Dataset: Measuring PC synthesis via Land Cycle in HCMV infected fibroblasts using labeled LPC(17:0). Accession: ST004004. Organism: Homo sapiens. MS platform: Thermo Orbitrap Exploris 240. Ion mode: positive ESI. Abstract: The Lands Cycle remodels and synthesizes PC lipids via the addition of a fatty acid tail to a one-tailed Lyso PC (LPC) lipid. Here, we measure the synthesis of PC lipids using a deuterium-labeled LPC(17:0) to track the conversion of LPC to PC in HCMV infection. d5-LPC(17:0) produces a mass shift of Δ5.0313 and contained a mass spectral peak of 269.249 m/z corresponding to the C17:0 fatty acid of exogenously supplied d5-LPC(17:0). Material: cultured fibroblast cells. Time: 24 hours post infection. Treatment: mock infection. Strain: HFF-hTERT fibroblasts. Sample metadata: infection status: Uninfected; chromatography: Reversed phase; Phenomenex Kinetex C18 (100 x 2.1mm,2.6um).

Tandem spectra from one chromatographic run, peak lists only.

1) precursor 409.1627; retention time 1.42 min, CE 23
<peaks>
52.9086=26.9
59.8892=26.5
126.8803=25.9
137.0485=23.2
204.9351=27.7
259.2948=26.7
318.7917=40.5
324.3383=33.3
409.1617=100.0
</peaks>

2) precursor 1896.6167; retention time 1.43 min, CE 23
<peaks>
174.2147=82.8
205.0625=77.5
224.7409=80.7
307.2352=100.0
559.5350=92.5
757.1047=96.8
763.6104=92.9
791.6021=90.5
1795.9177=86.5
</peaks>

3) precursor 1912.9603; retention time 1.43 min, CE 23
<peaks>
152.1557=100.0
179.4005=81.4
315.7688=79.0
367.8257=95.9
582.1785=76.6
650.9123=82.4
737.5286=99.4
796.4832=84.2
1006.1955=96.9
1199.5654=94.2
</peaks>

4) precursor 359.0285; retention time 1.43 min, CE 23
<peaks>
56.0595=97.6
125.9696=90.9
150.0466=87.8
158.0770=90.8
216.1808=100.0
</peaks>

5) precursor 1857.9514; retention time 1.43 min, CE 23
<peaks>
200.4778=85.1
246.1503=96.3
251.3094=77.6
294.9368=94.4
435.3570=100.0
439.9664=90.0
736.2573=90.2
</peaks>

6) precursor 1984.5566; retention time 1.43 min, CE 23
<peaks>
388.7668=81.9
410.8476=74.4
504.1652=75.7
606.4297=81.4
799.4683=81.7
858.4890=100.0
881.6605=84.7
1527.6284=97.6
1717.0084=92.1
</peaks>

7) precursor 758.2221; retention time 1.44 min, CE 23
<peaks>
80.9479=9.6
133.0641=4.0
145.0207=4.7
149.0450=9.6
167.0557=11.3
221.0849=12.3
225.0436=6.6
239.0951=16.8
241.1089=4.3
281.0510=36.7
286.9232=4.5
295.1039=9.0
299.0618=100.0
313.1140=4.9
341.0189=9.5
355.0692=32.3
359.0281=32.9
415.0370=36.2
429.0881=43.1
475.0037=5.7
503.1075=65.9
</peaks>

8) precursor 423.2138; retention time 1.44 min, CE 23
<peaks>
89.9406=6.7
118.0225=7.1
123.0595=6.4
140.9559=6.4
173.1026=7.0
225.1225=7.1
285.9232=6.4
330.3575=6.2
423.2138=100.0
</peaks>

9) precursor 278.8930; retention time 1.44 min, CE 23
<peaks>
80.9478=100.0
165.0078=43.1
</peaks>

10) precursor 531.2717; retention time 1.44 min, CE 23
<peaks>
112.0514=20.5
146.8513=21.7
290.9032=19.6
355.7695=22.6
469.9591=28.3
484.5375=23.2
531.2738=100.0
</peaks>

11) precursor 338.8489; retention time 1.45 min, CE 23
<peaks>
113.2570=87.5
147.5533=90.8
156.6690=75.1
171.2080=100.0
255.4303=80.4
276.4164=78.3
</peaks>

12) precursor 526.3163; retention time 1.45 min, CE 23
<peaks>
62.9243=92.0
235.0836=100.0
279.8019=92.7
365.9066=93.6
477.7107=95.9
</peaks>

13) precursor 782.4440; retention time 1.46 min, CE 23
<peaks>
196.8653=8.2
198.8628=14.3
254.8231=20.2
256.8212=30.5
258.8180=10.9
312.7822=10.0
314.7796=22.4
370.7415=10.3
372.7374=37.3
374.7342=36.7
428.7014=12.6
430.6964=83.7
432.6935=100.0
434.6910=32.1
488.6553=55.9
490.6520=76.5
546.6134=28.9
548.6104=80.3
550.6083=51.0
606.5681=37.1
608.5657=27.0
666.5248=13.8
</peaks>

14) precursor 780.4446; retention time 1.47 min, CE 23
<peaks>
82.9450=5.4
196.8657=11.2
198.8626=11.1
254.8237=23.6
256.8204=23.9
312.7816=11.0
314.7798=21.1
370.7418=16.1
372.7376=37.6
374.7367=12.2
426.6768=5.0
428.7000=41.7
430.6962=100.0
432.6931=60.5
486.6612=17.3
488.6554=67.7
490.6528=41.4
546.6137=61.4
548.6102=62.4
604.5724=18.7
606.5696=38.4
664.5280=16.3
</peaks>

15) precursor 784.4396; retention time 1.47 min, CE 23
<peaks>
82.9448=7.7
254.8241=10.5
256.8205=28.0
258.8178=20.2
314.7790=22.0
316.7769=16.6
372.7386=17.7
374.7350=34.0
376.7318=14.7
430.6970=40.5
432.6588=8.6
432.6937=100.0
434.6903=63.0
488.6567=13.9
490.6517=49.8
548.6121=40.6
550.6073=65.4
552.6047=34.8
606.5682=11.6
608.5667=31.2
610.5631=18.4
668.5244=7.9
</peaks>

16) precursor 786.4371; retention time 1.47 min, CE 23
<peaks>
82.9450=11.5
256.8210=27.1
258.8189=26.7
260.8149=11.9
316.7768=22.4
318.7731=7.9
372.7387=13.0
374.7348=22.9
376.7335=23.6
430.6985=14.1
432.6942=84.0
434.6904=100.0
436.6876=30.9
490.6511=52.2
548.6100=14.8
550.6088=61.7
552.6040=58.9
554.6022=9.7
608.5643=13.5
610.5627=37.3
612.5613=12.1
668.5219=11.5
</peaks>

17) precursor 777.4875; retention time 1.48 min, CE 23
<peaks>
222.2387=40.1
249.1703=37.1
285.8615=36.5
314.2722=33.7
327.2044=40.6
370.7399=42.4
428.7005=69.7
430.6960=97.0
439.2111=37.1
488.6553=100.0
</peaks>

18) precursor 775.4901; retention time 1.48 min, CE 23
<peaks>
84.0190=68.0
115.9753=69.7
154.0903=73.8
285.6937=71.2
297.8368=73.1
430.3936=100.0
442.6539=80.2
544.6128=95.5
647.1578=79.8
672.3755=75.9
</peaks>

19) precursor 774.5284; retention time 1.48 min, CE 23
<peaks>
224.0332=26.3
246.8979=24.7
356.9310=29.6
366.7223=29.3
424.6796=100.0
474.1340=31.3
503.4813=30.1
</peaks>

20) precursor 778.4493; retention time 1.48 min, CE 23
<peaks>
95.9859=5.2
196.8658=10.9
254.8237=41.4
256.8214=16.8
312.7828=14.3
314.7796=13.1
370.7405=33.8
372.7377=31.0
426.6779=7.4
428.6672=8.0
428.7003=91.0
430.6962=100.0
486.6594=50.8
488.6549=92.4
544.6181=40.7
546.6136=87.5
561.8735=5.5
586.0707=5.2
602.5741=17.9
604.5717=41.7
662.5324=12.4
720.4908=5.1
</peaks>

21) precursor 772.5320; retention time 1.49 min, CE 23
<peaks>
80.9479=100.0
176.1778=92.7
347.3096=95.9
461.9861=91.5
727.0709=94.5
</peaks>

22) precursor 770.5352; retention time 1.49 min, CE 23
<peaks>
80.9481=100.0
234.0670=84.7
254.8205=67.2
268.2375=67.0
403.1258=69.2
432.1112=81.4
442.9839=79.9
560.9361=62.1
615.0745=74.6
699.6334=75.0
</peaks>

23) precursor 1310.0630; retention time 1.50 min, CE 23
<peaks>
216.7631=2.1
514.6661=2.7
664.5322=2.9
666.5236=6.1
668.5255=3.3
778.4489=9.8
780.4446=38.0
782.4423=87.3
784.4388=100.0
786.4358=49.2
788.4356=6.9
956.3207=6.2
958.3109=19.0
960.3133=12.1
962.3047=5.8
1016.2757=6.5
1018.2709=5.6
</peaks>

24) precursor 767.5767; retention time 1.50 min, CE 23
<peaks>
80.9092=19.2
80.9479=17.2
156.7996=17.1
203.0856=100.0
254.8256=19.1
393.2992=19.5
577.2419=18.6
723.4285=21.2
</peaks>

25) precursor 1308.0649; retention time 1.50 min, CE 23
<peaks>
548.6103=2.1
664.5278=3.4
666.5244=3.8
668.5212=3.0
778.4489=16.8
780.4449=76.3
782.4419=100.0
784.4392=64.7
786.4365=18.0
788.4288=2.3
804.8438=2.1
954.3220=3.2
956.3199=12.1
958.3127=18.8
960.3117=5.1
1014.2741=3.4
1016.2773=4.8
1018.2747=2.3
</peaks>

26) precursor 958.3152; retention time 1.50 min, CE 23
<peaks>
136.1734=13.7
256.8211=22.3
258.8177=17.3
430.6974=53.2
432.6941=33.7
434.6903=27.1
488.6537=14.6
490.6529=45.6
546.6140=34.9
548.6099=99.8
550.6085=81.9
552.6061=13.9
604.5688=18.8
606.5709=63.3
608.5671=63.3
664.5270=56.4
666.5248=100.0
668.5233=38.0
724.4814=27.7
726.4752=19.8
782.4410=52.3
784.4399=34.1
</peaks>

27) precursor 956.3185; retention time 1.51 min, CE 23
<peaks>
256.8198=16.0
374.7354=12.7
428.7014=19.9
430.6971=26.4
432.6942=25.5
488.6559=49.0
490.6538=38.8
492.6507=14.2
546.6144=67.9
548.6107=82.1
550.6084=36.9
604.5713=32.7
606.5685=47.4
608.5677=22.6
662.5311=41.7
664.5268=100.0
666.5225=47.7
691.0709=12.1
722.4871=15.0
724.4822=21.7
780.4454=37.7
782.4418=37.5
</peaks>

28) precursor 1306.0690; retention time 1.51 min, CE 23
<peaks>
662.5312=3.5
664.5299=6.2
666.5254=3.5
713.5710=2.1
776.4538=4.9
778.4473=41.1
780.4449=100.0
782.4416=95.7
782.5339=3.0
784.4392=30.7
786.4382=3.4
788.4344=2.6
954.3187=9.1
956.3161=17.3
958.3177=8.5
1012.2820=3.5
1014.2845=3.3
1016.2690=4.3
</peaks>

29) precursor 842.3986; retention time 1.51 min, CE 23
<peaks>
256.8207=50.4
374.7366=34.7
432.6935=78.7
490.6510=67.8
548.6105=63.0
550.6064=84.0
608.5686=39.9
647.6592=40.5
782.4423=82.3
784.4401=100.0
</peaks>

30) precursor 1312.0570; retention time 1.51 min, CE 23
<peaks>
293.8748=2.7
317.6740=2.7
339.3274=2.9
460.9969=2.8
500.6747=3.1
668.5227=5.9
778.4476=6.2
780.4449=20.6
782.4415=66.6
784.4389=100.0
786.4359=85.3
788.4307=23.9
902.3400=3.1
958.3160=7.1
960.3118=14.9
962.3113=11.3
1014.2714=2.9
1018.2724=8.0
1019.9969=3.0
1020.2714=6.5
1145.6877=2.8
1186.3605=3.5
</peaks>
